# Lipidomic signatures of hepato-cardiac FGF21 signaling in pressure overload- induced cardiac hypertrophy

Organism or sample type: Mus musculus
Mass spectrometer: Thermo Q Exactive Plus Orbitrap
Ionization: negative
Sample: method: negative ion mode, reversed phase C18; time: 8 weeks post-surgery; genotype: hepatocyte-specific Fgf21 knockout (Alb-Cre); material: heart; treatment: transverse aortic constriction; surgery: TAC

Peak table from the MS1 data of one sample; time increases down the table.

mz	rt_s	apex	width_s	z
451.003	895	5.9e4	17	-
509.024	895	5.8e4	22	-
859.589	896	1.9e5	13	-
214.851	896	1.6e5	6	-
180.855	896	1.5e5	7	-
211.849	896	1.4e5	8	-
242.823	896	1.0e5	7	-
202.993	896	8.7e4	9	-
447.028	896	8.6e4	129	-
201.879	896	7.8e4	6	-
204.878	896	7.5e4	5	-
333.857	896	7.5e4	7	-
212.845	896	6.9e4	6	-
509.044	896	6.9e4	25	-
839.620	896	6.3e4	13	-
573.057	896	6.0e4	53	-
353.005	896	5.9e4	17	-
1395.934	897	2.2e5	6	1
1040.807	897	8.8e4	5	1
397.227	898	7.3e4	25	-
413.026	898	7.1e4	17	-
230.987	898	6.1e4	15	-
281.005	898	5.8e4	36	-
312.167	899	5.9e4	17	-
725.642	900	3.3e5	12	1
1469.947	900	2.9e5	7	1
1027.867	900	1.2e5	9	1
279.006	900	6.2e4	77	-
587.036	900	5.9e4	22	-
701.585	901	8.1e4	12	1
293.180	902	1.3e5	67	-
709.647	902	9.4e4	15	1
831.459	903	1.0e5	6	-
722.668	903	8.9e4	5	-
582.530	903	6.8e4	14	-
641.045	903	6.3e4	144	-
481.333	903	6.2e4	12	-
401.043	903	5.9e4	22	-
541.014	903	5.8e4	19	-
610.562	904	7.5e4	6	-
367.232	904	6.3e4	17	-
629.025	904	6.6e4	26	-
477.038	904	6.6e4	26	-
619.042	904	6.3e4	59	-
473.283	905	2.1e5	14	1
220.987	905	6.1e4	7	-
535.022	905	5.7e4	58	-
655.042	905	5.7e4	28	-
736.488	905	1.3e5	7	2
651.049	905	7.3e4	8	-
539.035	905	6.9e4	12	-
334.998	905	6.5e4	7	-
525.056	905	5.7e4	29	-
427.021	906	6.4e4	10	-
605.044	906	6.0e4	12	-
723.049	906	5.9e4	34	-
748.487	907	1.4e5	7	2
210.848	907	1.1e5	5	-
605.027	907	6.3e4	36	-
303.007	907	6.1e4	12	-
687.067	907	5.7e4	10	-
158.892	908	2.2e5	3	-
1435.966	908	1.7e5	5	1
186.998	908	1.2e5	244	-
212.997	908	8.9e4	10	-
547.022	908	8.7e4	75	-
445.032	908	6.6e4	112	-
755.055	908	6.5e4	15	-
509.024	908	6.2e4	41	-
551.034	908	8.2e4	269	-
245.004	908	7.9e4	13	-
417.017	909	7.7e4	14	-
176.997	909	6.6e4	42	-
859.588	910	1.9e5	11	-
657.057	910	6.9e4	15	-
240.825	911	1.5e5	8	-
843.593	911	7.8e4	19	1
517.031	911	6.3e4	23	-
467.034	911	6.0e4	20	-
637.070	911	5.8e4	20	-
330.858	911	9.1e4	10	-
238.932	911	6.9e4	8	-
623.054	911	6.6e4	35	-
212.910	911	6.6e4	5	-
563.053	911	6.1e4	31	-
691.042	911	5.9e4	56	-
531.027	911	5.8e4	13	-
246.824	912	2.5e5	9	-
860.591	912	1.3e5	12	1
336.856	912	1.0e5	10	-
176.857	912	9.6e4	8	-
839.620	912	7.0e4	10	-
505.012	912	6.3e4	14	-
210.848	913	3.3e5	8	-
182.861	913	3.2e5	8	-
206.850	913	3.1e5	6	-
209.849	913	3.0e5	8	-
176.858	913	2.5e5	8	-
182.856	913	2.5e5	8	-
180.855	913	2.0e5	8	-
